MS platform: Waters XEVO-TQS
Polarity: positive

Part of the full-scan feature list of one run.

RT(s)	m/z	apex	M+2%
1009	170.914	3.0e6	-
1009	137.758	2.9e6	-
1009	202.150	2.6e6	-
1012	164.705	3.1e6	-
1012	151.712	2.6e6	-
1015	200.806	3.3e6	-
1015	183.844	3.3e6	-
1015	200.870	3.2e6	-
1015	152.800	2.5e6	-
1018	118.171	4.2e6	-
1018	201.062	3.9e6	-
1018	184.932	3.8e6	-
1018	185.124	3.8e6	-
1018	294.962	3.2e6	-
1018	275.696	2.9e6	-
1018	191.077	2.9e6	-
1021	139.230	4.3e6	-
1021	200.998	4.1e6	-
1021	148.703	4.0e6	-
1021	338.168	3.9e6	-
1021	148.959	3.7e6	-
1021	346.361	3.4e6	-
1021	181.732	3.4e6	-
1021	337.784	3.2e6	-
1021	59.732	3.2e6	-
1021	184.164	3.1e6	-
1021	289.778	2.8e6	-
1021	275.888	2.8e6	-
1024	353.786	4.0e6	-
1024	182.884	3.8e6	-
1024	337.848	3.6e6	-
1024	138.654	3.6e6	-
1024	275.312	3.5e6	-
1024	162.785	3.5e6	-
1024	139.294	3.4e6	-
1024	311.540	3.1e6	-
1028	183.972	3.7e6	-
1028	223.785	3.6e6	-
1028	191.013	3.5e6	-
1028	153.952	3.5e6	-
